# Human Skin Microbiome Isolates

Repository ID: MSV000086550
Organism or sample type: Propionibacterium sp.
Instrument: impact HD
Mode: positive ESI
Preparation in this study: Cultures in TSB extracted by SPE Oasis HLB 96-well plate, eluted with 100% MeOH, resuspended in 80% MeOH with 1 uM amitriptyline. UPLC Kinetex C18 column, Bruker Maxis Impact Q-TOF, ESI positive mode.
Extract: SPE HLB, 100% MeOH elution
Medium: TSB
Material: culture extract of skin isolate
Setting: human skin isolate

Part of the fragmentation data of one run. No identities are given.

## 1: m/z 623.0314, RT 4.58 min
<mz_array>540.004 623.032 477.985 558.014 393.963 475.989 455.982 413.970 331.943 415.966 541.009 351.950 289.930 457.977 353.949 269.922 373.955 290.914 311.935 329.947</mz_array>
<intensity_array>100.0 91.3 37.4 35.0 24.4 21.4 19.9 15.1 13.4 12.3 8.8 8.6 6.9 6.6 4.6 4.4 4.2 4.2 4.0 4.0</intensity_array>

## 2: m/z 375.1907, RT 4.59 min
<mz_array>358.187 375.190 343.163 359.190 344.166 211.060 319.125 179.031 302.121 360.188 195.064 154.992 345.164 287.097</mz_array>
<intensity_array>100.0 91.6 72.1 28.8 20.4 19.4 11.4 10.4 7.7 6.6 5.6 5.3 4.5 3.8</intensity_array>

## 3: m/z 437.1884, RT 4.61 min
<mz_array>397.172 398.177 415.185 437.187 375.194 416.189 399.174 110.041 129.075 421.184</mz_array>
<intensity_array>100.0 24.6 19.9 15.6 7.5 4.7 4.6 4.1 3.6 3.1</intensity_array>

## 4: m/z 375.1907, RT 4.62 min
<mz_array>358.187 375.190 343.163 359.190 344.166 211.060 319.125 179.031 302.121 360.187 195.064 154.992 345.163 287.096 212.064 138.996</mz_array>
<intensity_array>100.0 86.1 77.5 28.8 20.3 19.0 11.6 11.1 8.2 6.2 5.6 4.9 4.7 4.4 3.6 3.5</intensity_array>

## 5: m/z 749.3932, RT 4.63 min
<mz_array>375.191 376.194 377.190 437.197 360.182 263.125 129.077 318.229 120.054 171.055 86.064 189.066 143.057 284.108 226.102 226.137 155.061 136.050 126.026 358.178 115.060 127.061 335.211 212.085 197.108 186.104</mz_array>
<intensity_array>100.0 21.0 16.6 10.6 8.5 7.2 7.1 6.6 6.4 5.6 5.0 4.9 4.4 4.2 3.8 3.7 3.7 3.6 3.5 3.4 3.3 3.3 3.3 3.2 3.1 3.0</intensity_array>

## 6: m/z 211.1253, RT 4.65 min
<mz_array>154.050 70.031 138.102 211.125 98.029 114.063 183.127 86.064 72.010 153.043 166.100 209.133 122.996 139.107 185.047 130.976 91.023 125.044 155.131 127.062</mz_array>
<intensity_array>100.0 73.7 66.9 60.9 60.7 37.1 29.6 25.4 16.2 10.4 9.9 9.7 8.0 7.9 7.7 7.3 6.6 6.0 5.6 5.4</intensity_array>

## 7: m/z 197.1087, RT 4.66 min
<mz_array>154.050 98.029 70.030 124.084 169.111 197.109 72.046 141.115 153.041 132.932 98.945 100.047 137.045 180.081 121.049 130.974 120.997</mz_array>
<intensity_array>100.0 49.1 44.4 39.3 34.3 29.0 24.6 20.5 18.9 13.8 12.4 10.4 9.6 8.8 8.2 7.5 5.4</intensity_array>

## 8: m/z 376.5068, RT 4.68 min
<mz_array>358.188 343.164 130.976 148.988 120.052 211.059 359.189 70.030 129.075 223.033 318.226 360.181 110.041 167.001 320.150 136.050 127.058 154.992 116.040 263.127 240.120 319.124 234.111 105.041 156.052 211.128</mz_array>
<intensity_array>100.0 48.4 42.4 40.2 32.1 26.9 25.0 20.4 19.9 19.6 18.3 15.6 14.3 13.5 11.3 11.1 11.0 10.3 10.1 9.6 9.0 8.7 8.2 8.1 7.8 7.7</intensity_array>

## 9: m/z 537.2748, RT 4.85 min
<mz_array>461.183 263.124 443.171 479.194 462.187 129.076 169.113 70.031 226.137 84.049 463.182 423.166 217.114 116.041 405.156 245.112 264.127 136.050 181.075 227.085 534.392 389.210 535.318 115.059 444.173 181.112 120.054 326.164 480.200 535.253 240.120 360.177 197.105 389.172 511.259 102.025</mz_array>
<intensity_array>100.0 43.7 32.2 30.0 27.7 19.3 17.5 16.4 14.1 11.3 9.7 9.1 8.8 8.5 8.3 8.0 7.7 7.4 7.0 6.8 6.6 6.4 6.2 6.2 5.7 5.4 5.3 5.3 5.3 5.0 5.0 4.9 4.8 4.8 4.4 4.0</intensity_array>

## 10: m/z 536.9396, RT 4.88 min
<mz_array>461.183 263.123 443.172 129.077 462.189 226.139 120.053 534.377 70.030 479.191 240.121 169.111 84.048 264.128 197.109 136.049 115.058 213.109 405.155 371.166 127.058 116.042 217.118 535.319 389.213 229.080 387.152 372.171 261.109 320.146 171.055 470.272 130.975 104.023 535.259 389.176</mz_array>
<intensity_array>100.0 63.9 30.3 22.3 21.8 18.9 13.8 13.6 13.2 13.0 12.0 10.9 10.6 9.8 9.1 8.9 8.4 7.5 7.5 7.4 7.3 7.1 7.1 6.8 6.6 6.4 6.1 6.0 5.9 5.9 5.8 5.7 5.7 5.5 5.4 5.3</intensity_array>

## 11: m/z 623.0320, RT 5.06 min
<mz_array>540.004 623.031 477.985 558.015 393.963 475.990 455.983 413.971 331.942 415.966 541.006 351.951 289.930 457.979 353.946 373.956 329.948 287.935 269.923 125.964 395.958 291.926 290.914 333.940 311.937 352.937 391.968 309.941</mz_array>
<intensity_array>100.0 82.3 40.3 34.6 26.1 25.4 20.0 17.4 14.5 13.3 10.1 10.0 7.8 6.5 5.7 5.4 5.4 5.4 5.3 5.3 5.3 5.1 4.9 4.6 4.3 3.9 3.8 3.5</intensity_array>

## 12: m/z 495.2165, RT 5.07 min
<mz_array>495.215 105.003 211.061 439.151 475.207 373.174 478.211 440.156 130.976 120.053 419.166 84.050 154.994 437.185 129.076 106.006 374.178 123.010 476.205 195.064 233.097 375.183 196.067 240.116 327.176 298.130</mz_array>
<intensity_array>100.0 72.1 10.9 9.8 6.5 5.9 5.2 5.0 4.9 4.7 4.6 4.4 4.2 4.0 3.9 3.8 3.6 3.2 3.2 3.1 3.0 3.0 3.0 2.9 2.9 2.8</intensity_array>

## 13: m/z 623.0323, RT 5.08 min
<mz_array>540.004 623.032 477.985 558.014 475.989 393.963 455.983 415.965 413.970 331.944 351.951 541.005 289.930 457.979 269.922 353.947 373.954 287.934 395.960 329.948 125.965 291.926 290.914 352.935 274.918 478.982 311.935 333.940 245.921 391.966 411.975 349.955</mz_array>
<intensity_array>100.0 82.8 41.2 33.2 25.9 24.7 21.4 15.8 14.9 13.9 10.6 8.9 7.6 7.1 6.3 5.6 5.3 5.2 5.1 4.9 4.8 4.7 4.5 4.4 4.3 4.2 4.2 4.2 3.7 3.6 3.4 3.3</intensity_array>

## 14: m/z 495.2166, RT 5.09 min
<mz_array>495.216 105.003 211.061 106.007 439.159 129.075 478.211 475.196 365.144 374.172 440.161 195.067 419.176 167.003 457.187 437.181 401.157 299.147 283.245 86.063 154.992 187.004 171.055 233.112 269.024 212.064 230.140 77.005 149.075 422.150 211.137 266.151 479.218 153.014 373.179</mz_array>
<intensity_array>100.0 66.1 14.7 10.9 10.7 7.7 6.1 5.4 4.4 4.4 4.3 4.3 3.9 3.7 3.5 3.2 3.1 3.1 2.8 2.8 2.8 2.8 2.7 2.7 2.7 2.6 2.6 2.6 2.6 2.6 2.5 2.5 2.5 2.5 2.5</intensity_array>

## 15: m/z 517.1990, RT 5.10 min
<mz_array>517.200 515.370 129.077 213.039 70.030 130.976 514.348 475.204 197.110</mz_array>
<intensity_array>100.0 16.1 7.1 5.5 5.4 5.4 5.0 4.9 4.4</intensity_array>

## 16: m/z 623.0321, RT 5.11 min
<mz_array>540.004 623.031 477.985 558.015 475.990 393.964 455.982 413.970 415.967 331.943 351.952 541.006 289.930 457.979 395.958 353.946 291.926 287.933 333.939 269.923 290.915 125.965 329.945 311.934 373.956 391.967 478.985 349.957 309.940</mz_array>
<intensity_array>100.0 78.9 38.7 32.9 24.9 23.8 22.1 16.2 14.0 13.9 9.8 8.4 7.5 6.0 5.4 5.0 4.9 4.9 4.8 4.7 4.7 4.4 4.3 4.3 4.0 3.7 3.7 3.5 3.5</intensity_array>

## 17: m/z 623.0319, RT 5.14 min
<mz_array>540.003 623.031 477.985 558.015 393.963 475.989 455.982 413.970 331.944 415.965 541.005 351.950 289.930 457.978 290.916 269.923 287.935 125.964 373.957 395.960 353.946 329.947 333.941 291.926 391.967 311.937 309.941 292.911 478.977 274.919 349.955 352.935</mz_array>
<intensity_array>100.0 78.3 36.5 30.9 26.4 22.3 20.8 16.1 13.9 13.6 9.8 8.5 7.8 7.5 5.8 5.4 5.3 4.6 4.5 4.4 4.4 4.3 4.3 3.9 3.7 3.7 3.6 3.6 3.5 3.5 3.3 3.2</intensity_array>

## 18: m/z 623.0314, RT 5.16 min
<mz_array>540.004 623.031 477.985 558.015 393.962 475.990 455.982 413.971 331.943 415.966 351.951 541.007 457.980 289.930 269.923 291.926 373.956 395.959 287.936 125.964 290.915 333.937 311.937 329.947 478.983 353.946 352.936 349.956 245.922 411.976 204.955 559.017 247.917</mz_array>
<intensity_array>100.0 77.0 37.3 32.8 27.5 22.8 20.4 15.6 14.7 13.5 11.0 10.0 7.0 6.8 5.1 5.0 4.9 4.8 4.6 4.6 4.5 4.5 4.4 4.2 3.9 3.8 3.7 3.6 3.5 3.4 3.4 3.4 3.1</intensity_array>

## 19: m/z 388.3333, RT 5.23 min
<mz_array>283.249 132.075 284.255 388.334 114.062 150.088 133.079 130.976 285.257 88.044 148.987</mz_array>
<intensity_array>100.0 67.2 26.6 14.2 9.9 8.3 6.0 4.5 4.1 3.8 3.1</intensity_array>

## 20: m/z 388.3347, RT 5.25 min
<mz_array>283.250 132.075 284.254 388.334 150.088 114.063 133.079 88.044 130.973 148.988</mz_array>
<intensity_array>100.0 74.3 21.2 13.4 10.9 9.6 5.8 4.9 3.5 3.3</intensity_array>

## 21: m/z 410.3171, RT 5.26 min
<mz_array>132.075 410.319 349.164 148.994 197.109 120.054</mz_array>
<intensity_array>100.0 96.7 6.5 5.9 5.5 5.4</intensity_array>

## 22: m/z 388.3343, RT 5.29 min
<mz_array>283.250 132.075 284.253 225.024 388.333 114.063 299.055 207.013 150.088 88.043 130.973 226.029</mz_array>
<intensity_array>100.0 64.2 26.7 17.6 9.8 7.8 7.2 6.8 5.9 5.6 4.5 4.3</intensity_array>

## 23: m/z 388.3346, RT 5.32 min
<mz_array>283.250 225.026 132.075 299.046 388.334 223.047 284.253 207.012 281.037 114.062 300.051 227.019 130.974 149.021 226.024 167.035 176.984 208.993 70.030 129.076 133.078 224.046</mz_array>
<intensity_array>100.0 87.2 60.7 24.3 21.3 21.0 20.5 17.1 12.8 12.0 11.2 8.8 7.9 7.8 7.5 7.4 6.7 6.3 6.2 5.5 5.5 5.3</intensity_array>

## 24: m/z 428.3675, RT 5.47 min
<mz_array>309.267 310.270 428.367 311.273</mz_array>
<intensity_array>100.0 29.1 6.4 5.0</intensity_array>

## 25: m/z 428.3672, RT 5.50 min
<mz_array>309.267 310.270 428.369 311.280 83.051</mz_array>
<intensity_array>100.0 27.5 6.5 4.2 3.3</intensity_array>

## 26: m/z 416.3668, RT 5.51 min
<mz_array>297.266 298.271 416.364 299.272 309.260</mz_array>
<intensity_array>100.0 27.2 10.4 4.4 3.8</intensity_array>

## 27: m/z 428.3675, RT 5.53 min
<mz_array>309.267 310.269 428.365 311.281 95.054 121.071</mz_array>
<intensity_array>100.0 21.7 9.2 8.5 5.3 3.7</intensity_array>

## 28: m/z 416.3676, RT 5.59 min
<mz_array>297.266 283.250 298.269 284.253 416.367</mz_array>
<intensity_array>100.0 68.0 29.9 20.6 9.4</intensity_array>

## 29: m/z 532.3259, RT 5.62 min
<mz_array>311.281 312.284 70.030 307.100 251.030 363.167 529.347 389.183 263.122 217.116</mz_array>
<intensity_array>100.0 40.4 36.3 32.5 29.7 28.1 27.8 26.5 24.3 21.8</intensity_array>

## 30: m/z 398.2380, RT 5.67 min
<mz_array>398.238 283.249 396.225 311.282 161.109</mz_array>
<intensity_array>100.0 12.2 4.8 4.6 3.4</intensity_array>

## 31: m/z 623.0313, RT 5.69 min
<mz_array>540.004 623.031 477.984 558.014 475.989 393.962 455.982 415.964 413.970 331.943 541.007 351.951 289.930 457.978 620.443 619.435 290.915 329.948 373.956 125.964 395.959 269.923 353.947 311.935 287.935 292.910 352.937 291.926</mz_array>
<intensity_array>100.0 79.9 35.2 31.8 24.4 22.6 21.8 14.0 13.6 11.0 9.5 8.8 6.6 6.5 6.4 5.5 4.9 4.4 4.3 4.2 4.1 4.1 4.0 3.8 3.7 3.6 3.5 3.4</intensity_array>

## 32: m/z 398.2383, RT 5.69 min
<mz_array>398.239 283.250 175.126</mz_array>
<intensity_array>100.0 7.3 2.9</intensity_array>

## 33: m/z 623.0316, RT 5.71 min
<mz_array>540.004 623.031 477.985 558.014 475.990 393.963 455.983 413.970 415.965 331.943 351.950 541.006 457.978 289.930 620.441 269.922 287.935 290.916 353.946 125.965 291.926 329.947 619.439 395.961 352.935 373.957 309.940 391.967 311.935 274.919 267.927 559.016 292.912</mz_array>
<intensity_array>100.0 77.3 37.5 31.9 25.3 23.9 21.4 14.7 14.0 13.2 9.8 9.7 8.2 7.1 7.1 6.3 5.4 5.3 5.3 5.1 4.9 4.9 4.7 4.5 4.4 4.4 4.1 3.7 3.7 3.5 3.4 3.3 3.2</intensity_array>

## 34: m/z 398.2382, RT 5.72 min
<mz_array>398.237 283.249 396.217 123.053</mz_array>
<intensity_array>100.0 6.9 4.2 2.9</intensity_array>

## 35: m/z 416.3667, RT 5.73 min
<mz_array>311.283 132.075 312.286 416.367 150.088 114.063 283.249 133.080 313.286 88.043 284.256</mz_array>
<intensity_array>100.0 62.2 27.7 15.8 9.6 9.1 7.7 6.0 3.5 3.4 3.3</intensity_array>

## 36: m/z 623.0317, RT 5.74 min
<mz_array>540.003 623.032 477.983 558.016 393.964 475.989 455.982 413.971 415.965 331.944 351.951 541.007 457.978 289.931 333.939 291.925 353.947 329.946 287.935 269.923 373.956 620.441 125.964 290.916 395.958 559.018 309.940 245.920 311.935 478.980 352.938 391.968 274.918 619.440</mz_array>
<intensity_array>100.0 82.5 41.2 29.9 24.5 24.3 21.1 14.8 14.1 11.8 9.4 9.3 6.7 6.4 5.3 5.0 4.9 4.9 4.8 4.5 4.5 4.4 4.0 4.0 3.7 3.5 3.5 3.5 3.5 3.5 3.4 3.3 3.3 3.2</intensity_array>

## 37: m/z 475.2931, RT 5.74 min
<mz_array>251.031 307.097 363.162 364.167 308.100 252.035 147.092</mz_array>
<intensity_array>100.0 81.8 51.4 16.9 16.8 16.0 3.5</intensity_array>

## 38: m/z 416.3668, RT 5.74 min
<mz_array>311.283 132.076 312.286 416.365 150.088 114.062 88.044 251.032 133.078</mz_array>
<intensity_array>100.0 83.9 25.2 19.9 7.4 7.3 7.0 4.8 4.7</intensity_array>

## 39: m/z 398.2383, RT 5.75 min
<mz_array>398.243 283.253 171.092</mz_array>
<intensity_array>100.0 19.9 11.0</intensity_array>

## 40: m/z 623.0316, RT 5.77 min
<mz_array>540.003 623.031 477.985 558.014 393.963 475.990 455.982 413.969 415.965 331.943 541.007 351.951 457.977 289.929 269.922 333.938 373.956 395.958 290.915 353.946 291.926 125.965 478.982</mz_array>
<intensity_array>100.0 83.7 40.0 30.7 24.3 21.9 19.8 14.6 13.8 11.3 9.4 9.2 6.8 6.3 5.3 5.2 4.6 4.6 4.4 4.2 4.1 4.0 3.5</intensity_array>
